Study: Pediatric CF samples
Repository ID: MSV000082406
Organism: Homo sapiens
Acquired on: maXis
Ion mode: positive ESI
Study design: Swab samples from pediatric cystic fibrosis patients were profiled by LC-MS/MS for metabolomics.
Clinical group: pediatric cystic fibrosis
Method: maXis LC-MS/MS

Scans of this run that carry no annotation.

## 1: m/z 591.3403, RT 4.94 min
261.1089 = 1.000
353.2262 = 0.916
371.2266 = 0.215
354.2280 = 0.176
271.1378 = 0.125
335.2064 = 0.118
262.1139 = 0.088
372.2277 = 0.071
355.2251 = 0.054
231.1054 = 0.049
387.2026 = 0.046
253.1257 = 0.040
336.2061 = 0.039
373.2277 = 0.032

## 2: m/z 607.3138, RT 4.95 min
387.2029 = 1.000
369.1931 = 0.428
388.2067 = 0.180
366.1367 = 0.110
351.1855 = 0.107
370.1984 = 0.084
365.1358 = 0.082
287.1134 = 0.068
269.1063 = 0.061
261.1098 = 0.057
247.0844 = 0.049
262.1087 = 0.047
367.1415 = 0.041
607.3101 = 0.033

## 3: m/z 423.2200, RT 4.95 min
258.0986 = 1.000
417.1204 = 0.518
399.1128 = 0.490
387.2075 = 0.450
313.0933 = 0.399
287.1166 = 0.357
369.1914 = 0.334
277.0742 = 0.307
269.1105 = 0.281
215.0178 = 0.263
163.0733 = 0.244
178.9993 = 0.243
197.0831 = 0.237
206.0854 = 0.202

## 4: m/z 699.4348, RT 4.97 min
387.2031 = 1.000
369.1935 = 0.547
388.2070 = 0.151
699.4314 = 0.091
370.1988 = 0.086
367.2079 = 0.060
353.2258 = 0.049
365.1349 = 0.035
287.1165 = 0.035

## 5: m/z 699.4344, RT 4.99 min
387.2038 = 1.000
369.1936 = 0.813
370.1953 = 0.196
388.2109 = 0.171
699.4324 = 0.083
353.2260 = 0.082
366.1397 = 0.053
367.1754 = 0.050
367.2059 = 0.048
371.1934 = 0.031

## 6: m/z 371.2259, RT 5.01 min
231.1067 = 1.000
353.2138 = 0.703
335.2076 = 0.578
247.0850 = 0.474
336.2043 = 0.429
215.0209 = 0.408
317.1961 = 0.359
229.0762 = 0.305
351.1784 = 0.284
213.0989 = 0.274
253.1283 = 0.274
233.1190 = 0.253
219.1052 = 0.210
245.1218 = 0.196

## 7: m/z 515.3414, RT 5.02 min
369.1920 = 1.000
387.2051 = 0.858
261.1083 = 0.807
370.1971 = 0.476
279.1540 = 0.251
277.1457 = 0.215
139.1084 = 0.162
277.2244 = 0.147
385.1853 = 0.142
351.1751 = 0.139
121.1002 = 0.134
295.2245 = 0.134
149.1238 = 0.124
277.0764 = 0.122

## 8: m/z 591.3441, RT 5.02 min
353.2276 = 1.000
261.1088 = 0.832
354.2282 = 0.177
335.2054 = 0.127
259.0941 = 0.120
262.1135 = 0.090
387.2042 = 0.082
231.1020 = 0.079
371.2291 = 0.071
372.2264 = 0.070
369.1971 = 0.067
351.2156 = 0.065
337.1019 = 0.063
365.1339 = 0.055

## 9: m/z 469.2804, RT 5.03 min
261.1077 = 1.000
233.0761 = 0.274
259.0934 = 0.266
387.2068 = 0.123
369.1914 = 0.113
262.1121 = 0.081
260.0947 = 0.049
234.0766 = 0.039
351.1817 = 0.037
137.0981 = 0.035
449.1743 = 0.035
333.1652 = 0.030

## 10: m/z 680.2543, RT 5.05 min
365.1341 = 1.000
337.1050 = 0.413
366.1374 = 0.194
353.2252 = 0.139
338.1081 = 0.072
351.2084 = 0.060
367.1382 = 0.053
369.1973 = 0.039
371.2258 = 0.034

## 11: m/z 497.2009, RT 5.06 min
261.1088 = 1.000
259.0916 = 0.197
437.1767 = 0.131
497.2067 = 0.121
262.1132 = 0.112
317.1340 = 0.083
257.1125 = 0.079
377.1570 = 0.078
175.1087 = 0.070
95.0486 = 0.057
378.1611 = 0.054
131.0893 = 0.052
157.1052 = 0.042

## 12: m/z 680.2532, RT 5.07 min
365.1354 = 1.000
337.1025 = 0.389
366.1413 = 0.217
338.1088 = 0.119
353.2216 = 0.042
351.2068 = 0.038
